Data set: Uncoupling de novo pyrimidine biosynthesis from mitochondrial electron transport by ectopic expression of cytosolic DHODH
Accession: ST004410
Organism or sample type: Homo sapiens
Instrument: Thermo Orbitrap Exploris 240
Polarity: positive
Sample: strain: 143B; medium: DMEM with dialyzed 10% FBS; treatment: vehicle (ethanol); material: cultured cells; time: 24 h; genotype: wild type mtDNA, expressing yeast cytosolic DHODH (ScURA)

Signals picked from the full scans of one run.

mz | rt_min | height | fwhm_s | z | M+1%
418.963 | 10.00 | 9.3e4 | 11 | - | -
713.391 | 10.00 | 9.2e4 | 15 | - | -
842.202 | 10.00 | 7.9e4 | 8 | - | -
688.055 | 10.00 | 7.7e4 | 11 | - | -
659.902 | 10.02 | 1.7e5 | 40 | - | -
713.558 | 10.02 | 1.0e5 | 7 | - | -
659.517 | 10.02 | 8.8e4 | 8 | - | -
262.888 | 10.03 | 9.7e4 | 9 | - | -
715.228 | 10.05 | 1.4e5 | 27 | - | -
466.014 | 10.06 | 2.3e5 | 13 | - | -
310.009 | 10.08 | 9.9e4 | 9 | - | -
884.685 | 10.08 | 7.1e4 | 8 | - | -
779.975 | 10.10 | 2.4e5 | 45 | - | -
713.308 | 10.10 | 6.9e4 | 14 | - | -
243.026 | 10.11 | 2.1e5 | 10 | - | -
362.985 | 10.13 | 2.6e5 | 15 | - | -
225.016 | 10.13 | 1.1e5 | 10 | - | -
341.003 | 10.14 | 3.2e5 | 17 | - | -
842.035 | 10.14 | 1.4e5 | 7 | - | -
384.967 | 10.14 | 1.0e5 | 15 | - | -
777.729 | 10.14 | 7.5e4 | 10 | - | -
606.085 | 10.16 | 4.0e5 | 9 | 1 | 18
715.312 | 10.18 | 1.2e5 | 5 | - | -
682.792 | 10.18 | 6.6e4 | 5 | - | -
505.962 | 10.19 | 2.4e5 | 12 | - | -
527.956 | 10.19 | 2.0e5 | 12 | - | -
628.067 | 10.19 | 9.9e4 | 11 | - | -
659.956 | 10.19 | 9.8e4 | 13 | - | -
521.938 | 10.19 | 8.2e4 | 10 | - | -
505.974 | 10.21 | 8.1e5 | 12 | 1 | 10
527.943 | 10.21 | 9.0e4 | 10 | - | -
112.050 | 10.22 | 7.7e4 | 11 | - | -
369.250 | 10.24 | 7.8e5 | 13 | 1 | 22
603.939 | 10.24 | 7.1e4 | 10 | - | -
185.128 | 10.25 | 3.5e5 | 14 | 2 | 22
660.134 | 10.27 | 8.9e4 | 11 | - | -
156.981 | 10.27 | 7.3e4 | 87 | - | -
189.160 | 10.30 | 5.8e5 | 10 | 1 | 9
739.699 | 10.30 | 1.2e5 | 13 | - | -
357.250 | 10.32 | 8.4e4 | 15 | - | -
296.170 | 10.35 | 3.2e5 | 16 | 1 | 14
434.985 | 10.36 | 7.0e4 | 11 | - | -
424.102 | 10.38 | 2.1e5 | 9 | - | -
164.930 | 10.39 | 1.9e5 | 25 | - | -
788.811 | 10.39 | 1.2e5 | 6 | - | -
446.084 | 10.39 | 6.6e4 | 8 | - | -
262.907 | 10.41 | 1.7e5 | 21 | - | -
156.991 | 10.44 | 2.8e5 | 69 | - | -
115.964 | 10.44 | 1.3e5 | 76 | - | -
158.986 | 10.44 | 1.1e5 | 25 | - | -
243.158 | 10.46 | 1.7e5 | 15 | 2 | 28
146.165 | 10.47 | 2.7e5 | 13 | - | -
218.984 | 10.47 | 9.3e4 | 34 | - | -
340.894 | 10.49 | 1.0e5 | 18 | - | -
236.957 | 10.51 | 7.1e4 | 25 | - | -
242.917 | 10.51 | 7.0e4 | 16 | - | -
739.637 | 10.55 | 1.0e5 | 32 | - | -
212.089 | 10.55 | 7.4e4 | 18 | - | -
133.097 | 10.58 | 6.3e5 | 16 | 1 | 6
739.824 | 10.58 | 1.1e5 | 6 | - | -
789.078 | 10.58 | 1.0e5 | 8 | - | -
603.024 | 10.60 | 1.1e6 | 12 | 1 | 19
625.006 | 10.60 | 3.4e5 | 12 | 1 | 20
116.071 | 10.60 | 2.8e5 | 19 | - | -
788.878 | 10.60 | 1.4e5 | 8 | - | -
626.100 | 10.60 | 1.2e5 | 11 | - | -
115.087 | 10.60 | 1.1e5 | 20 | - | -
778.988 | 10.60 | 8.8e4 | 12 | - | -
845.082 | 10.60 | 8.1e4 | 9 | - | -
422.036 | 10.62 | 4.0e5 | 10 | 1 | 10
757.006 | 10.62 | 1.0e5 | 12 | - | -
212.089 | 10.62 | 8.0e4 | 26 | - | -
581.042 | 10.63 | 3.8e5 | 10 | 1 | 20
458.223 | 10.63 | 3.2e5 | 18 | 1 | 22
561.944 | 10.63 | 1.9e5 | 13 | - | -
66.452 | 10.63 | 1.3e5 | 10 | - | -
789.011 | 10.63 | 1.1e5 | 9 | - | -
739.573 | 10.63 | 9.0e4 | 25 | - | -
388.181 | 10.63 | 8.7e4 | 14 | - | -
845.154 | 10.63 | 8.6e4 | 13 | - | -
213.095 | 10.65 | 8.7e4 | 25 | - | -
789.146 | 10.65 | 7.7e4 | 14 | - | -
563.978 | 10.66 | 3.2e5 | 11 | 1 | 20
596.945 | 10.66 | 1.5e5 | 12 | 1 | 60
699.962 | 10.66 | 1.4e5 | 14 | - | -
721.946 | 10.66 | 8.3e4 | 15 | - | -
581.004 | 10.66 | 7.6e4 | 10 | - | -
739.511 | 10.66 | 7.5e4 | 6 | - | -
621.942 | 10.66 | 7.1e4 | 13 | - | -
777.341 | 10.66 | 6.6e4 | 9 | - | -
545.980 | 10.68 | 8.9e5 | 14 | 1 | 11
841.952 | 10.68 | 1.7e5 | 7 | - | -
212.090 | 10.68 | 9.3e4 | 10 | - | -
562.994 | 10.68 | 8.5e4 | 13 | - | -
583.926 | 10.68 | 8.2e4 | 14 | - | -
617.948 | 10.68 | 8.1e4 | 6 | - | -
643.944 | 10.68 | 7.3e4 | 15 | - | -
569.056 | 10.68 | 7.0e4 | 15 | - | -
240.143 | 10.69 | 1.1e5 | 17 | - | -
585.960 | 10.69 | 7.2e4 | 14 | - | -
567.962 | 10.71 | 2.6e5 | 15 | 1 | 11
545.967 | 10.71 | 1.5e5 | 15 | 1 | 17
144.102 | 10.71 | 7.7e4 | 13 | - | -
845.297 | 10.71 | 7.5e4 | 16 | - | -
842.119 | 10.72 | 6.7e4 | 6 | - | -
196.118 | 10.74 | 9.8e5 | 17 | 1 | 8
161.128 | 10.74 | 5.5e5 | 12 | 1 | 7
788.946 | 10.76 | 1.5e5 | 6 | - | -
142.948 | 10.82 | 3.6e5 | 20 | - | -
262.907 | 10.82 | 1.6e5 | 19 | - | -
659.902 | 10.84 | 7.9e4 | 11 | - | -
164.930 | 10.87 | 1.6e5 | 25 | - | -
128.954 | 10.90 | 1.2e5 | 29 | - | -
620.276 | 10.91 | 8.6e4 | 35 | 1 | 28
340.894 | 10.96 | 1.7e5 | 25 | - | -
212.099 | 10.98 | 1.3e5 | 4 | - | -
176.971 | 11.01 | 1.1e6 | 19 | - | -
739.887 | 11.02 | 7.9e4 | 10 | - | -
216.632 | 11.06 | 1.3e5 | 16 | 2 | 27
157.170 | 11.07 | 2.2e5 | 40 | - | -
137.067 | 11.07 | 1.6e5 | 6 | - | -
779.883 | 11.07 | 1.1e5 | 8 | - | -
240.143 | 11.07 | 1.0e5 | 42 | - | -
779.428 | 11.09 | 1.4e5 | 20 | - | -
318.912 | 11.09 | 9.5e4 | 26 | - | -
842.035 | 11.09 | 8.8e4 | 25 | - | -
841.618 | 11.09 | 7.7e4 | 14 | 3 | 140
276.930 | 11.09 | 7.3e4 | 26 | - | -
246.181 | 11.12 | 9.4e5 | 15 | 1 | 12
137.068 | 11.12 | 2.2e5 | 12 | - | -
789.212 | 11.12 | 9.4e4 | 11 | - | -
157.988 | 11.13 | 9.6e4 | 248 | - | -
264.899 | 11.13 | 6.6e4 | 21 | - | -
74.097 | 11.15 | 1.2e5 | 6 | - | -
841.701 | 11.16 | 1.1e5 | 11 | - | -
739.951 | 11.16 | 7.2e4 | 8 | - | -
137.074 | 11.18 | 1.9e5 | 16 | - | -
255.098 | 11.18 | 1.0e5 | 18 | - | -
137.077 | 11.18 | 7.3e4 | 14 | - | -
213.094 | 11.18 | 6.8e4 | 8 | - | -
366.041 | 11.20 | 2.9e5 | 10 | - | -
137.074 | 11.20 | 2.6e5 | 9 | - | -
138.068 | 11.20 | 2.6e5 | 15 | - | -
841.869 | 11.20 | 1.5e5 | 6 | - | -
464.018 | 11.20 | 8.6e4 | 9 | - | -
542.005 | 11.21 | 2.6e5 | 10 | - | -
276.071 | 11.21 | 1.5e5 | 9 | - | -
284.197 | 11.23 | 6.8e5 | 291 | - | -
665.129 | 11.23 | 6.1e5 | 6 | 1 | 27
304.066 | 11.23 | 5.8e5 | 9 | 1 | 12
520.023 | 11.23 | 3.9e5 | 9 | - | -
360.033 | 11.23 | 3.2e5 | 7 | 1 | 13
425.140 | 11.23 | 2.7e5 | 7 | 1 | 19
286.056 | 11.23 | 1.6e5 | 8 | - | -
102.128 | 11.23 | 1.3e5 | 273 | - | -
258.061 | 11.23 | 1.1e5 | 8 | - | -
660.173 | 11.23 | 9.7e4 | 7 | - | -
498.041 | 11.23 | 9.0e4 | 9 | - | -
388.023 | 11.23 | 8.7e4 | 8 | - | -
401.050 | 11.23 | 8.0e4 | 7 | - | -
833.351 | 11.23 | 7.0e4 | 15 | - | -
563.987 | 11.23 | 6.9e4 | 9 | - | -
687.111 | 11.23 | 6.9e4 | 7 | - | -
695.988 | 11.24 | 1.6e5 | 9 | - | -
555.147 | 11.24 | 1.3e5 | 8 | - | -
674.005 | 11.24 | 1.3e5 | 8 | - | -
788.811 | 11.24 | 1.2e5 | 7 | - | -
717.970 | 11.24 | 9.2e4 | 9 | - | -
644.147 | 11.26 | 9.8e4 | 8 | - | -
788.878 | 11.26 | 7.5e4 | 5 | - | -
468.183 | 11.27 | 2.0e5 | 8 | - | -
257.153 | 11.29 | 1.4e5 | 24 | - | -
212.090 | 11.29 | 9.1e4 | 8 | - | -
212.089 | 11.31 | 8.7e4 | 32 | - | -
213.095 | 11.34 | 9.2e4 | 36 | - | -
739.762 | 11.34 | 9.1e4 | 11 | - | -
158.165 | 11.35 | 1.3e5 | 46 | - | -
789.080 | 11.35 | 8.2e4 | 7 | - | -
212.099 | 11.37 | 2.1e5 | 4 | 1 | 17
147.115 | 11.37 | 1.0e5 | 5 | - | -
156.080 | 11.37 | 6.6e4 | 12 | - | -
146.165 | 11.38 | 4.4e5 | 11 | - | -
188.176 | 11.38 | 3.9e5 | 40 | - | -
191.077 | 11.38 | 1.9e5 | 13 | - | -
543.005 | 11.38 | 1.8e5 | 17 | - | -
841.618 | 11.38 | 9.4e4 | 8 | - | -
469.182 | 11.38 | 9.4e4 | 10 | - | -
389.023 | 11.38 | 8.3e4 | 15 | - | -
129.102 | 11.38 | 7.9e4 | 14 | - | -
378.997 | 11.38 | 6.6e4 | 16 | - | -
130.086 | 11.40 | 9.7e5 | 13 | - | -
345.059 | 11.40 | 6.9e5 | 14 | - | -
358.201 | 11.40 | 5.4e5 | 8 | 1 | 16
367.041 | 11.40 | 2.5e5 | 15 | - | -
226.086 | 11.40 | 7.4e4 | 15 | - | -
718.970 | 11.40 | 6.9e4 | 17 | - | -
84.081 | 11.41 | 4.4e5 | 16 | - | -
521.023 | 11.41 | 3.7e5 | 17 | 1 | 10
323.077 | 11.41 | 2.0e5 | 13 | - | -
169.095 | 11.41 | 1.7e5 | 13 | - | -
